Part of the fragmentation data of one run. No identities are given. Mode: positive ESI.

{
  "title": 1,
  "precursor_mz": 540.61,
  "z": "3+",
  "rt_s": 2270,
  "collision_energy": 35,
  "mz": [324.35, 327.20, 329.19, 396.25, 426.98, 435.34, 440.30, 482.99, 496.87, 509.31, 522.84, 679.85, 736.42, 985.70],
  "height": [14, 31, 16, 16, 7, 16, 30, 13, 13, 33, 11, 9, 100, 10]
}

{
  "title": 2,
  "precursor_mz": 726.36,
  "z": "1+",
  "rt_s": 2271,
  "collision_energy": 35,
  "mz": [396.42, 481.50, 512.91, 542.47, 605.42, 607.26, 608.50, 609.26, 669.73, 685.30, 695.39, 703.15, 707.40, 708.45],
  "height": [21, 22, 21, 16, 26, 13, 69, 100, 33, 15, 20, 18, 15, 26]
}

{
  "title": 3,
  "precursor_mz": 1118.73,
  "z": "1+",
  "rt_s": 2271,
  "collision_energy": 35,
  "mz": [324.43, 486.22, 624.18, 646.57, 664.53, 681.75, 783.73, 905.57, 1100.50],
  "height": [67, 100, 17, 44, 72, 34, 27, 55, 47]
}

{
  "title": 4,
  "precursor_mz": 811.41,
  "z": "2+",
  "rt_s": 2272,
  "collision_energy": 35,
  "mz": [666.49, 680.12, 680.99, 723.12, 736.66, 737.47, 788.18, 793.07, 793.93, 801.86, 1065.49, 1164.51, 1165.58, 1222.53],
  "height": [11, 48, 10, 8, 100, 24, 18, 6, 7, 5, 7, 16, 14, 6]
}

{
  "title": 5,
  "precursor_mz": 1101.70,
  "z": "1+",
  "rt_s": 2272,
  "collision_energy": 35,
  "mz": [339.12, 391.18, 485.27, 486.11, 504.25, 607.21, 632.21, 647.26, 665.30, 891.49, 892.47, 970.40, 1043.44, 1083.60],
  "height": [6, 4, 17, 7, 4, 9, 3, 30, 100, 9, 8, 5, 23, 31]
}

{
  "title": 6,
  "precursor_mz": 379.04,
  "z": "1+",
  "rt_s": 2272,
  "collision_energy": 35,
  "mz": [310.04, 311.04],
  "height": [43, 100]
}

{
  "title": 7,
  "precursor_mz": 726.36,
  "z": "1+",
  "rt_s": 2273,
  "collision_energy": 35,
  "mz": [263.20, 431.31, 495.31, 537.39, 557.38, 595.42, 608.47, 609.32, 627.56, 680.22, 684.10, 685.57, 703.02, 707.22],
  "height": [11, 43, 25, 18, 12, 11, 100, 95, 17, 12, 24, 28, 33, 30]
}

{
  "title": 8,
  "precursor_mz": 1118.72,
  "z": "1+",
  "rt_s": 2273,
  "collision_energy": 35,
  "mz": [530.46, 664.61, 844.07, 1059.65, 1060.43, 1072.81],
  "height": [21, 34, 100, 40, 48, 58]
}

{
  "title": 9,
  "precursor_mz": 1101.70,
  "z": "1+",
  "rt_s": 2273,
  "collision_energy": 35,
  "mz": [339.26, 485.39, 486.27, 598.22, 607.26, 632.33, 647.38, 665.25, 891.46, 892.38, 970.16, 1043.43, 1073.64, 1083.57],
  "height": [5, 21, 7, 3, 9, 4, 32, 100, 8, 5, 4, 19, 5, 35]
}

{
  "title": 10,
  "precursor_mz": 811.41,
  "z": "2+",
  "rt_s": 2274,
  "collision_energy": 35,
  "mz": [666.08, 679.91, 680.54, 722.66, 736.64, 737.46, 788.10, 789.03, 793.60, 1065.53, 1164.56, 1165.58, 1221.61, 1222.62],
  "height": [12, 33, 27, 13, 100, 19, 19, 6, 9, 7, 16, 10, 7, 6]
}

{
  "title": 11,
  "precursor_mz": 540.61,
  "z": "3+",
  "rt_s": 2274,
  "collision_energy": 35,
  "mz": [178.39, 232.29, 252.18, 286.05, 308.34, 321.77, 327.30, 384.51, 396.89, 491.21, 571.22, 679.91, 736.31, 1221.32],
  "height": [26, 11, 14, 15, 19, 15, 18, 15, 23, 74, 14, 53, 100, 11]
}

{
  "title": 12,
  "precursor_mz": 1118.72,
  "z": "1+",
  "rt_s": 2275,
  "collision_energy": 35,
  "mz": [485.96, 631.88, 648.37, 665.22, 681.46, 756.00, 874.35, 920.54, 1008.55, 1100.82],
  "height": [62, 43, 38, 50, 100, 27, 17, 25, 32, 45]
}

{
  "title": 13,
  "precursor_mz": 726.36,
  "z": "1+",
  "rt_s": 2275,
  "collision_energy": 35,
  "mz": [220.08, 458.61, 514.36, 560.50, 608.28, 609.34, 613.37, 625.49, 627.08, 667.06, 685.23, 703.16, 708.63, 710.00],
  "height": [8, 6, 16, 6, 49, 100, 8, 5, 18, 8, 8, 12, 6, 5]
}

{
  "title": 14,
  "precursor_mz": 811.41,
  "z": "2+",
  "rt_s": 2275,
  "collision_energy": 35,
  "mz": [665.89, 666.54, 679.83, 680.49, 722.67, 736.63, 737.45, 788.09, 793.23, 794.08, 1065.53, 1164.62, 1165.62, 1221.63],
  "height": [9, 8, 25, 34, 15, 100, 24, 21, 7, 7, 8, 17, 10, 6]
}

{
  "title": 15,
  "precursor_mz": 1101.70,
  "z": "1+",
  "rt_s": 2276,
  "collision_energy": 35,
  "mz": [339.20, 391.28, 485.28, 486.30, 504.35, 607.39, 647.24, 665.26, 891.35, 892.31, 970.47, 988.46, 1043.40, 1083.58],
  "height": [6, 4, 23, 8, 3, 9, 33, 100, 9, 4, 5, 3, 18, 33]
}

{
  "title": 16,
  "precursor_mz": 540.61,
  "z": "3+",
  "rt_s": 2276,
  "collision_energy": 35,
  "mz": [191.13, 329.10, 381.52, 406.02, 462.57, 481.78, 491.42, 495.46, 512.29, 513.35, 522.40, 523.31, 626.59, 746.25],
  "height": [28, 7, 7, 13, 30, 9, 43, 12, 21, 31, 100, 21, 9, 24]
}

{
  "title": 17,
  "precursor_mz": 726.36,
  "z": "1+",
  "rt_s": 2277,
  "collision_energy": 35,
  "mz": [287.37, 289.21, 404.42, 465.89, 540.30, 608.25, 609.26, 627.27, 666.99, 670.25, 685.64, 707.45, 708.31, 716.12],
  "height": [21, 22, 22, 18, 27, 59, 100, 75, 40, 33, 82, 59, 36, 52]
}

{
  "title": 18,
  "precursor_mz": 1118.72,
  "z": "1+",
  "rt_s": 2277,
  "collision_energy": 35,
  "mz": [485.36, 589.39, 657.49, 662.62, 664.87, 793.10, 913.23, 971.71, 1061.59],
  "height": [25, 37, 64, 16, 29, 73, 68, 100, 24]
}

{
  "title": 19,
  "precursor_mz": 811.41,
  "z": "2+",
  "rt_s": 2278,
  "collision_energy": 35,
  "mz": [666.15, 680.11, 681.03, 722.64, 727.61, 736.60, 737.52, 788.07, 789.06, 793.59, 994.61, 1065.47, 1164.52, 1165.59],
  "height": [14, 54, 12, 13, 6, 100, 18, 18, 7, 9, 7, 8, 18, 11]
}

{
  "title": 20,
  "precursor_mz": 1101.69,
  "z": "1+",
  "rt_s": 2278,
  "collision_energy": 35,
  "mz": [339.12, 485.32, 486.30, 504.23, 607.19, 632.35, 647.27, 665.25, 891.53, 892.43, 970.52, 988.59, 1043.56, 1083.57],
  "height": [5, 19, 9, 4, 10, 3, 29, 100, 8, 6, 6, 3, 16, 33]
}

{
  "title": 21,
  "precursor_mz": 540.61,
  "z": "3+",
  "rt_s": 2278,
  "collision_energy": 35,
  "mz": [397.22, 456.17, 482.09, 491.35, 497.60, 498.44, 509.58, 523.38, 525.56, 582.61, 679.86, 736.32, 736.95, 1065.65],
  "height": [3, 3, 4, 24, 3, 3, 13, 2, 9, 4, 4, 100, 73, 3]
}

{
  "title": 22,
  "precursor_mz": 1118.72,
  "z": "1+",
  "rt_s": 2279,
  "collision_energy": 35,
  "mz": [486.39, 609.57, 617.38, 766.14, 795.38, 875.50, 942.53],
  "height": [12, 100, 39, 97, 64, 35, 90]
}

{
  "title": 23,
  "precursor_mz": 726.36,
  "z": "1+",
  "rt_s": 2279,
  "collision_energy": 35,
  "mz": [289.45, 436.14, 485.25, 592.02, 607.82, 608.93, 609.60, 614.66, 627.15, 685.40, 689.72, 703.01, 707.29, 710.98],
  "height": [34, 26, 28, 24, 27, 97, 100, 33, 29, 54, 60, 26, 26, 38]
}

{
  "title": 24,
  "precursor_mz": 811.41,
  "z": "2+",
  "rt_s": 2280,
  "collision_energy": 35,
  "mz": [666.18, 679.79, 680.51, 722.67, 736.65, 737.40, 788.20, 793.23, 794.05, 1065.52, 1164.58, 1165.53, 1221.64, 1222.64],
  "height": [14, 19, 35, 10, 100, 19, 17, 8, 6, 6, 12, 11, 6, 6]
}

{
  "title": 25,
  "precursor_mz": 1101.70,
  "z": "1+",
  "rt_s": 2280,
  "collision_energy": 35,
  "mz": [339.25, 485.28, 486.22, 504.23, 607.31, 647.33, 665.27, 745.40, 891.39, 892.47, 970.52, 988.59, 1043.43, 1083.64],
  "height": [6, 16, 8, 5, 10, 29, 100, 5, 8, 8, 6, 5, 18, 27]
}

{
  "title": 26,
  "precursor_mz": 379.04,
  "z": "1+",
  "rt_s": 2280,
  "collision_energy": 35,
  "mz": [310.04, 310.94],
  "height": [42, 100]
}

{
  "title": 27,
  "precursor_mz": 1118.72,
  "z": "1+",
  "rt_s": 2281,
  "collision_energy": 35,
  "mz": [502.30, 503.29, 666.41, 681.17, 738.98, 747.18, 757.40, 877.13, 956.79, 1099.77, 1100.43],
  "height": [36, 49, 73, 36, 100, 49, 90, 55, 44, 36, 82]
}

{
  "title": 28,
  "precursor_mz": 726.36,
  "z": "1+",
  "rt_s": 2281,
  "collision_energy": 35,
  "mz": [320.26, 465.27, 485.62, 500.31, 554.73, 605.95, 608.31, 609.46, 612.00, 627.35, 658.21, 670.32, 679.04, 708.47],
  "height": [12, 7, 10, 15, 28, 11, 38, 100, 17, 21, 9, 7, 9, 14]
}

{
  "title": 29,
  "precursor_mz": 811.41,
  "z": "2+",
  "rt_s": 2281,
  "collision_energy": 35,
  "mz": [666.09, 680.13, 681.10, 722.70, 736.61, 737.51, 788.11, 793.91, 801.89, 1065.50, 1164.57, 1165.57, 1221.50, 1222.63],
  "height": [12, 45, 12, 14, 100, 19, 18, 7, 7, 7, 14, 11, 6, 6]
}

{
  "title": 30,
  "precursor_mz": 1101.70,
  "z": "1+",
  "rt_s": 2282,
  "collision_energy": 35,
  "mz": [339.18, 485.32, 486.27, 598.29, 607.42, 632.32, 647.27, 665.23, 891.40, 970.49, 988.45, 1043.45, 1073.46, 1083.58],
  "height": [4, 17, 6, 5, 10, 4, 27, 100, 7, 4, 5, 15, 4, 35]
}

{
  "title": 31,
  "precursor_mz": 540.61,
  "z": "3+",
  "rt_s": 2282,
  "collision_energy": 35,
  "mz": [246.21, 327.34, 408.52, 410.94, 476.98, 480.91, 499.33, 516.79, 519.00, 523.21, 526.40, 610.32, 736.21, 736.90],
  "height": [13, 34, 30, 15, 14, 43, 31, 40, 55, 100, 39, 55, 62, 34]
}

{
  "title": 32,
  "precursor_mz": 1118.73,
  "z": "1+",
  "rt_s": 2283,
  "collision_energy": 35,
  "mz": [571.21, 666.98, 681.50, 682.41, 791.01, 875.91, 1055.67],
  "height": [78, 94, 39, 78, 39, 39, 100]
}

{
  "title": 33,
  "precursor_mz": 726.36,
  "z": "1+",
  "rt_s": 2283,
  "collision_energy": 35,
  "mz": [331.89, 349.37, 452.36, 608.39, 609.40, 627.06, 627.96, 639.21, 658.14, 679.47, 685.42, 688.96, 702.99, 707.40],
  "height": [26, 12, 16, 60, 100, 25, 25, 20, 16, 11, 41, 12, 23, 11]
}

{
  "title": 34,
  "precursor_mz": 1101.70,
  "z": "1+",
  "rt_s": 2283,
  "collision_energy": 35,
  "mz": [339.15, 485.25, 486.24, 504.23, 607.30, 632.20, 647.26, 665.24, 891.27, 892.52, 970.49, 988.32, 1043.44, 1083.65],
  "height": [7, 20, 8, 4, 8, 4, 29, 100, 7, 7, 5, 4, 15, 25]
}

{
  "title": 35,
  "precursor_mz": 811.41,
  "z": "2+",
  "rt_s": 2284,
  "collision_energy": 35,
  "mz": [666.18, 680.20, 681.10, 722.84, 736.71, 737.54, 788.29, 793.29, 801.80, 1065.47, 1066.49, 1164.57, 1165.62, 1222.59],
  "height": [12, 39, 10, 12, 100, 17, 15, 7, 6, 6, 4, 13, 15, 5]
}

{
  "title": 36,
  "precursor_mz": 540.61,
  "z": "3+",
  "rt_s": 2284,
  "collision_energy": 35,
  "mz": [292.39, 309.99, 327.32, 366.45, 375.99, 378.19, 430.14, 440.51, 441.39, 450.17, 496.40, 522.36, 523.69, 736.42],
  "height": [10, 54, 46, 27, 31, 16, 11, 24, 31, 23, 15, 52, 10, 100]
}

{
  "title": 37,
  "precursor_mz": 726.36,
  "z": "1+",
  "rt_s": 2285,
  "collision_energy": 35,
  "mz": [273.20, 334.48, 364.52, 443.11, 465.18, 608.21, 609.32, 627.46, 678.41, 685.42, 688.17, 690.41, 708.19, 709.15],
  "height": [16, 31, 17, 15, 24, 83, 94, 16, 20, 100, 20, 23, 20, 15]
}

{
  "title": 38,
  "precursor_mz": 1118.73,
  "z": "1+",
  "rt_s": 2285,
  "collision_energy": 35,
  "mz": [446.07, 522.50, 547.42, 610.12, 776.25, 779.64, 795.59, 947.34, 950.97, 990.22, 1060.43, 1074.48, 1100.37],
  "height": [36, 34, 67, 100, 72, 38, 54, 39, 26, 16, 75, 18, 44]
}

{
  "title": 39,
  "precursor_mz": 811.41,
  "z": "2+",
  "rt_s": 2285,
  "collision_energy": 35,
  "mz": [666.47, 680.21, 681.04, 722.77, 736.69, 737.50, 788.30, 788.91, 793.90, 1066.49, 1164.51, 1165.53, 1166.65, 1222.56],
  "height": [11, 55, 9, 16, 100, 25, 14, 6, 11, 6, 11, 14, 5, 5]
}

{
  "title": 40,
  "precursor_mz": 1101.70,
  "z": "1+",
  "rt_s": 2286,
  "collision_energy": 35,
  "mz": [339.27, 485.31, 486.35, 598.40, 607.27, 647.23, 665.30, 834.36, 891.41, 892.45, 970.49, 988.58, 1043.48, 1083.66],
  "height": [5, 18, 7, 5, 10, 34, 100, 3, 8, 5, 6, 5, 17, 30]
}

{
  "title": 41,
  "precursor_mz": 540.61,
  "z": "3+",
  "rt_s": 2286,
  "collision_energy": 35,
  "mz": [223.34, 243.09, 281.17, 294.40, 442.93, 460.71, 468.22, 476.60, 487.80, 491.34, 498.69, 522.29, 628.33, 670.59],
  "height": [28, 40, 26, 94, 27, 61, 22, 32, 57, 100, 57, 24, 31, 53]
}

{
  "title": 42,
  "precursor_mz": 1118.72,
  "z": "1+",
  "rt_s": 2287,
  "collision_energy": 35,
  "mz": [665.11, 666.35, 962.51, 1100.54],
  "height": [100, 30, 75, 42]
}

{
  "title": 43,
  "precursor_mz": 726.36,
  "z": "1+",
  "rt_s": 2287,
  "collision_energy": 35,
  "mz": [242.14, 317.10, 319.53, 526.36, 559.28, 579.90, 607.49, 608.53, 609.22, 624.42, 627.64, 641.40, 685.54, 708.55],
  "height": [10, 11, 13, 11, 14, 22, 13, 65, 100, 15, 31, 8, 44, 15]
}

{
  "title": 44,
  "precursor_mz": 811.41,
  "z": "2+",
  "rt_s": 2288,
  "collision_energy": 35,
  "mz": [665.84, 666.48, 680.12, 681.02, 722.34, 723.01, 736.62, 737.52, 788.25, 793.62, 1065.48, 1164.55, 1165.59, 1221.63],
  "height": [6, 11, 47, 12, 5, 10, 100, 22, 18, 10, 5, 16, 16, 5]
}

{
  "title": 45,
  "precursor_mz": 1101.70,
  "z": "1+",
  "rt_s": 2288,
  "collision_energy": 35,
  "mz": [339.07, 391.29, 485.43, 486.39, 504.43, 607.25, 647.29, 665.31, 745.37, 891.40, 892.47, 970.48, 1043.58, 1083.55],
  "height": [6, 4, 19, 7, 6, 8, 25, 100, 3, 6, 5, 4, 16, 30]
}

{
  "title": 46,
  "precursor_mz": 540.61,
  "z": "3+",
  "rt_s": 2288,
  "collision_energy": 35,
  "mz": [314.64, 327.41, 328.38, 378.07, 446.22, 449.16, 464.55, 472.10, 497.34, 505.34, 509.34, 516.78, 522.87, 667.32],
  "height": [40, 100, 64, 49, 37, 49, 51, 82, 40, 64, 44, 72, 32, 18]
}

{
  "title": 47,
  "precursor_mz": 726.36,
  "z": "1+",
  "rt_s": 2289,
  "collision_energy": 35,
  "mz": [302.39, 401.23, 608.38, 609.23, 614.56, 625.75, 627.11, 628.38, 633.65, 652.52, 685.40, 690.27, 708.00, 708.63],
  "height": [9, 10, 63, 100, 13, 9, 10, 13, 12, 21, 30, 9, 14, 10]
}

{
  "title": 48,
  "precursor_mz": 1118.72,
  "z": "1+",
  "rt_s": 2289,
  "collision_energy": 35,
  "mz": [470.24, 492.20, 987.80, 1091.99, 1100.83],
  "height": [27, 35, 80, 84, 100]
}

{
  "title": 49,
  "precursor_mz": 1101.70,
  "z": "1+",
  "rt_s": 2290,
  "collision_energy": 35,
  "mz": [339.29, 372.24, 485.29, 486.20, 607.25, 647.34, 665.26, 745.40, 891.49, 892.51, 970.38, 1043.44, 1073.65, 1083.59],
  "height": [5, 3, 15, 8, 10, 27, 100, 3, 8, 5, 8, 19, 3, 29]
}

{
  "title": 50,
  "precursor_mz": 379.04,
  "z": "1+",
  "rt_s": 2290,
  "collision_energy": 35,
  "mz": [309.98, 310.99],
  "height": [31, 100]
}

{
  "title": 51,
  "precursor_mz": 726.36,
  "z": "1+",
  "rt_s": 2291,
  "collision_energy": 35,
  "mz": [225.13, 369.39, 453.98, 463.35, 469.12, 520.56, 608.51, 609.39, 628.33, 648.80, 685.40, 702.74, 707.32, 708.27],
  "height": [8, 10, 11, 7, 6, 13, 39, 100, 6, 9, 27, 32, 34, 8]
}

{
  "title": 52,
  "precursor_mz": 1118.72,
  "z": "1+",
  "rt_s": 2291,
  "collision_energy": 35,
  "mz": [501.26, 908.43, 946.85, 956.55, 986.59],
  "height": [61, 41, 33, 100, 52]
}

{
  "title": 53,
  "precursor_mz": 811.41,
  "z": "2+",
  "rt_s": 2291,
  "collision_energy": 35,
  "mz": [666.13, 680.13, 680.97, 722.73, 727.96, 736.63, 737.41, 788.20, 793.32, 802.04, 1065.52, 1066.53, 1164.55, 1165.58],
  "height": [14, 50, 9, 12, 7, 100, 17, 21, 8, 6, 6, 6, 13, 12]
}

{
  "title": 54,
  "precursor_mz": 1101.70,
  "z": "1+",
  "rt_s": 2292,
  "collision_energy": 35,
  "mz": [339.17, 485.30, 486.23, 504.32, 607.31, 647.28, 665.30, 891.39, 892.42, 970.39, 988.43, 1042.95, 1043.57, 1083.51],
  "height": [4, 15, 6, 4, 13, 29, 100, 8, 5, 5, 5, 4, 15, 30]
}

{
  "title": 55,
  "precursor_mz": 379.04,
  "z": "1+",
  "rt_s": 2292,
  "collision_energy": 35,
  "mz": [309.98, 310.95],
  "height": [33, 100]
}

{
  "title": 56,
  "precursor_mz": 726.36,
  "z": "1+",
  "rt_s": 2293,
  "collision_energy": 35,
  "mz": [349.27, 418.21, 465.25, 487.35, 593.62, 607.93, 609.10, 613.54, 627.47, 666.59, 667.49, 685.32, 690.22, 695.29],
  "height": [16, 8, 11, 14, 10, 12, 100, 12, 14, 18, 9, 11, 15, 11]
}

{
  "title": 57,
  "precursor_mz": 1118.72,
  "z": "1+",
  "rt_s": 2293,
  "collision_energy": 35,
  "mz": [485.49, 569.51, 654.64, 682.40, 778.21, 930.46, 1015.45, 1027.64, 1049.52, 1061.67, 1090.56, 1091.66, 1119.12],
  "height": [22, 17, 34, 21, 69, 11, 17, 100, 16, 11, 14, 39, 15]
}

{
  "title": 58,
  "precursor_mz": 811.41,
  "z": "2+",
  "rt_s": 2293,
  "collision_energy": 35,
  "mz": [665.90, 666.65, 679.81, 680.49, 722.71, 736.38, 737.05, 788.14, 793.16, 793.91, 1065.50, 1164.58, 1165.58, 1221.63],
  "height": [12, 11, 38, 51, 21, 91, 100, 28, 11, 8, 12, 23, 18, 11]
}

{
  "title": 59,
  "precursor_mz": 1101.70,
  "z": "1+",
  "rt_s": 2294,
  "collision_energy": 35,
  "mz": [339.22, 485.31, 486.34, 504.15, 536.15, 607.33, 647.27, 665.26, 891.43, 892.44, 970.41, 988.34, 1043.47, 1083.61],
  "height": [5, 19, 10, 4, 3, 11, 36, 100, 6, 5, 7, 5, 20, 36]
}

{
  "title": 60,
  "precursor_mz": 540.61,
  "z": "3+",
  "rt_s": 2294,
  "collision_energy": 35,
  "mz": [283.39, 326.53, 327.22, 423.73, 453.47, 466.41, 494.34, 512.27, 518.60, 519.74, 524.35, 555.25, 626.23, 736.36],
  "height": [6, 10, 7, 13, 19, 7, 7, 6, 32, 9, 17, 6, 6, 100]
}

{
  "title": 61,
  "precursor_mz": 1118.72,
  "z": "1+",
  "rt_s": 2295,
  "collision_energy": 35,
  "mz": [578.68, 610.43, 649.42, 877.34],
  "height": [70, 30, 44, 100]
}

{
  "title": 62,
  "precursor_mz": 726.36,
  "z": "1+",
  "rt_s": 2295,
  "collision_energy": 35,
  "mz": [220.22, 337.46, 458.41, 572.21, 600.35, 608.21, 609.28, 614.45, 628.57, 669.56, 690.38, 703.37, 707.77, 708.73],
  "height": [12, 14, 21, 16, 11, 34, 100, 32, 10, 14, 15, 24, 13, 13]
}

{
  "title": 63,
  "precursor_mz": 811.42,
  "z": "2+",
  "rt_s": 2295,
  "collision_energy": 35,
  "mz": [665.86, 666.49, 679.85, 680.50, 722.67, 736.34, 737.03, 788.24, 801.74, 1065.52, 1066.61, 1164.55, 1165.62, 1221.60],
  "height": [7, 13, 33, 40, 14, 58, 100, 16, 8, 9, 10, 19, 17, 8]
}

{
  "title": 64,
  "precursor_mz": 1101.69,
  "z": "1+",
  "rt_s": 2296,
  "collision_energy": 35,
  "mz": [339.24, 391.41, 485.20, 486.26, 504.32, 607.16, 632.31, 647.29, 665.28, 891.36, 892.38, 970.51, 1043.49, 1083.65],
  "height": [5, 5, 17, 8, 4, 8, 5, 30, 100, 9, 5, 5, 19, 31]
}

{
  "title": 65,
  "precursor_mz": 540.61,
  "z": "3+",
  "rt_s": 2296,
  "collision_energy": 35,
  "mz": [270.33, 305.13, 326.98, 379.12, 408.34, 443.11, 480.00, 483.92, 495.40, 497.36, 512.32, 512.93, 522.21, 524.07],
  "height": [50, 29, 46, 82, 29, 63, 100, 50, 31, 37, 89, 43, 34, 52]
}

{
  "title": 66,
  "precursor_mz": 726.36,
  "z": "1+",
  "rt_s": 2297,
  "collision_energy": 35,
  "mz": [220.11, 287.18, 429.40, 548.43, 608.41, 609.30, 627.44, 628.31, 680.18, 681.11, 685.51, 689.72, 703.46, 707.22],
  "height": [14, 16, 18, 19, 69, 100, 15, 14, 15, 17, 18, 14, 24, 28]
}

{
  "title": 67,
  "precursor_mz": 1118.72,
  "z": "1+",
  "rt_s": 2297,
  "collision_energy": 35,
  "mz": [695.22, 757.78, 782.72, 1005.41, 1100.34],
  "height": [40, 74, 100, 55, 99]
}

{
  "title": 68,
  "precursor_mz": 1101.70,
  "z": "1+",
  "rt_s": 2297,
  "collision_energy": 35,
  "mz": [339.04, 485.33, 486.34, 607.36, 632.44, 647.41, 665.22, 891.73, 892.52, 970.45, 988.48, 1043.39, 1073.38, 1083.65],
  "height": [7, 17, 8, 5, 4, 27, 100, 8, 5, 5, 5, 21, 5, 28]
}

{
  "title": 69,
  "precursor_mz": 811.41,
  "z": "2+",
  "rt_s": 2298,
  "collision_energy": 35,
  "mz": [666.15, 680.10, 680.99, 722.62, 736.31, 736.92, 737.55, 788.21, 793.31, 1065.47, 1164.54, 1165.55, 1221.55, 1222.54],
  "height": [20, 79, 18, 17, 75, 100, 29, 32, 12, 11, 18, 21, 10, 9]
}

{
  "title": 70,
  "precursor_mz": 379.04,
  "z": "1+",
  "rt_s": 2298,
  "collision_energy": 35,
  "mz": [310.00, 310.97],
  "height": [34, 100]
}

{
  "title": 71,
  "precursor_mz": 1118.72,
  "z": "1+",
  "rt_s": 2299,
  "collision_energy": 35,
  "mz": [667.27, 682.10, 871.80, 961.32, 1090.45, 1100.37, 1100.99],
  "height": [49, 28, 11, 78, 100, 54, 23]
}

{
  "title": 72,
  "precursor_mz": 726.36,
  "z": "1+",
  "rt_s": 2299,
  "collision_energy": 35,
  "mz": [432.94, 465.28, 469.28, 498.88, 547.37, 608.45, 609.49, 627.57, 628.56, 685.40, 693.57, 703.10, 703.86, 708.87],
  "height": [6, 16, 5, 8, 9, 27, 100, 10, 20, 27, 11, 31, 13, 13]
}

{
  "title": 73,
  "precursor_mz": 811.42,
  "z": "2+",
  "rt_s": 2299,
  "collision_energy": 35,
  "mz": [666.12, 680.12, 680.97, 723.19, 727.98, 736.29, 736.98, 788.18, 788.96, 793.56, 1164.49, 1165.59, 1166.53, 1221.53],
  "height": [14, 52, 14, 10, 8, 34, 100, 20, 8, 10, 15, 16, 6, 6]
}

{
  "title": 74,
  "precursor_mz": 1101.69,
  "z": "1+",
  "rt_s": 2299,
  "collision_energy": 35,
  "mz": [339.21, 485.27, 486.18, 504.36, 607.35, 647.29, 665.34, 745.25, 891.42, 892.35, 970.46, 988.39, 1043.51, 1083.59],
  "height": [5, 19, 9, 5, 7, 34, 100, 5, 10, 6, 7, 5, 16, 33]
}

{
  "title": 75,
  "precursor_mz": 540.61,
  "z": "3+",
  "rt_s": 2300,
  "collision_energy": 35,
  "mz": [212.30, 226.74, 245.22, 316.98, 405.48, 442.12, 481.35, 492.09, 522.21, 523.34, 680.10, 736.43, 737.09, 767.36],
  "height": [21, 7, 11, 15, 12, 18, 16, 47, 7, 100, 31, 38, 52, 7]
}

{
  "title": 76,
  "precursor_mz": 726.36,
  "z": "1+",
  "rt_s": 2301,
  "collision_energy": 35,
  "mz": [319.50, 447.40, 486.18, 555.02, 608.11, 609.36, 628.56, 684.05, 685.31, 690.08, 707.36, 708.10, 709.36, 710.61],
  "height": [9, 9, 14, 12, 44, 100, 11, 8, 25, 9, 11, 8, 10, 8]
}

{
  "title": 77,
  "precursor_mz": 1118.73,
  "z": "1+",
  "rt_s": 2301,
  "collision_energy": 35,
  "mz": [448.42, 624.41, 666.38, 681.32, 779.64, 794.52, 892.57, 907.53, 938.17, 1086.03, 1091.87, 1100.31],
  "height": [36, 76, 20, 87, 76, 24, 64, 17, 100, 80, 14, 32]
}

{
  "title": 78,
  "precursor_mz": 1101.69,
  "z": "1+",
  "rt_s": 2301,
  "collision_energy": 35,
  "mz": [339.30, 485.32, 486.31, 504.26, 514.36, 607.30, 632.34, 647.23, 665.36, 891.45, 892.44, 970.49, 1043.51, 1083.65],
  "height": [4, 18, 5, 4, 3, 10, 6, 26, 100, 6, 5, 6, 20, 32]
}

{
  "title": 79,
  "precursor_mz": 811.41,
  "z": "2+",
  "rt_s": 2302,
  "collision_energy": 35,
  "mz": [665.84, 666.54, 679.83, 680.50, 722.67, 736.61, 737.46, 788.16, 793.71, 801.79, 1065.48, 1164.49, 1165.58, 1221.60],
  "height": [6, 6, 28, 30, 13, 100, 16, 19, 6, 6, 8, 14, 10, 7]
}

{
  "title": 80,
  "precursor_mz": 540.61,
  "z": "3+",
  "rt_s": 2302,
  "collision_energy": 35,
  "mz": [327.06, 358.20, 384.14, 387.83, 393.00, 409.38, 430.49, 462.57, 480.47, 505.02, 512.53, 523.03, 560.70, 626.57],
  "height": [100, 30, 26, 33, 40, 18, 44, 24, 22, 56, 59, 36, 57, 37]
}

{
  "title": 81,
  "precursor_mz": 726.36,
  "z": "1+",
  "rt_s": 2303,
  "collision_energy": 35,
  "mz": [372.17, 455.18, 463.17, 563.21, 608.35, 609.28, 613.62, 627.32, 628.49, 651.90, 685.49, 693.89, 707.79, 708.50],
  "height": [15, 37, 16, 22, 100, 97, 47, 33, 26, 26, 29, 19, 23, 52]
}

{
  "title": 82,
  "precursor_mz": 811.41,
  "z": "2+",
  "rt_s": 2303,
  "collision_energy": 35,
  "mz": [666.15, 680.06, 681.02, 722.40, 723.09, 736.28, 736.99, 788.11, 788.99, 793.24, 1065.54, 1164.53, 1165.56, 1221.61],
  "height": [18, 73, 16, 8, 17, 79, 100, 27, 8, 9, 10, 23, 17, 11]
}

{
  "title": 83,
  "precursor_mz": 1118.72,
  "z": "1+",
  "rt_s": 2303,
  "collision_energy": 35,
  "mz": [521.39, 561.99, 653.21, 668.67, 681.85, 703.31, 776.38, 860.27, 876.27, 903.18, 1101.19, 1101.84],
  "height": [33, 34, 52, 20, 100, 30, 12, 11, 46, 44, 38, 39]
}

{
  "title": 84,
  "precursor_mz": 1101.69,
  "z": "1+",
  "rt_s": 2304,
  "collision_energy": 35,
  "mz": [339.30, 485.32, 486.32, 504.21, 607.25, 632.47, 647.25, 665.37, 891.42, 970.45, 988.51, 1042.95, 1043.62, 1083.60],
  "height": [6, 16, 10, 7, 8, 4, 28, 100, 8, 9, 5, 5, 18, 32]
}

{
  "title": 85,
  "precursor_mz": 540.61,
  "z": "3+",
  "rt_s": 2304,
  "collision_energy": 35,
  "mz": [327.26, 456.31, 491.46, 497.82, 498.54, 509.78, 523.18, 525.97, 533.88, 556.31, 627.65, 679.81, 680.53, 736.77],
  "height": [2, 2, 17, 7, 3, 6, 3, 6, 3, 2, 2, 5, 3, 100]
}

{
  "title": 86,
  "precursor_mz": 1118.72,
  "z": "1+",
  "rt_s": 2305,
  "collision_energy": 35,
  "mz": [485.59, 763.27, 763.98, 851.39, 1020.04, 1059.79, 1070.36, 1090.40],
  "height": [59, 63, 77, 36, 100, 17, 22, 34]
}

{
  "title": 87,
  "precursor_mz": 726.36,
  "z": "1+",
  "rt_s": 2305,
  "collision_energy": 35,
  "mz": [445.40, 471.61, 482.42, 536.78, 608.23, 609.33, 613.62, 627.22, 628.26, 646.55, 685.50, 689.32, 691.26, 708.05],
  "height": [9, 9, 11, 13, 100, 76, 14, 22, 32, 16, 22, 15, 11, 30]
}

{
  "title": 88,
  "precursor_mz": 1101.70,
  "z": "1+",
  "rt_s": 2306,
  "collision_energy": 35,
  "mz": [339.20, 485.22, 486.25, 504.29, 607.29, 647.25, 665.27, 891.48, 892.46, 970.44, 988.48, 1043.42, 1073.57, 1083.64],
  "height": [8, 13, 11, 4, 9, 29, 100, 9, 6, 6, 4, 21, 4, 26]
}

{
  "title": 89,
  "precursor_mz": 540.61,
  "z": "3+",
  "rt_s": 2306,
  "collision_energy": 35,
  "mz": [225.36, 267.31, 307.15, 308.47, 341.34, 388.13, 404.98, 409.21, 513.11, 524.38, 574.59, 680.95, 736.25, 737.05],
  "height": [7, 41, 18, 31, 24, 21, 42, 13, 37, 33, 12, 100, 28, 31]
}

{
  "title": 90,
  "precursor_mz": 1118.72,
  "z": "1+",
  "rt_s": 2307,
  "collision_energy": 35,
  "mz": [486.42, 682.52, 811.64, 1040.49],
  "height": [95, 44, 100, 62]
}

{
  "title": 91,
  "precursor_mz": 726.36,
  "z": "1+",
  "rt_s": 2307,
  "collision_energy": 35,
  "mz": [269.36, 345.96, 450.29, 453.64, 543.09, 569.25, 608.50, 609.45, 627.41, 637.55, 651.30, 685.43, 702.86, 707.56],
  "height": [13, 22, 20, 14, 18, 23, 86, 100, 16, 15, 13, 29, 15, 29]
}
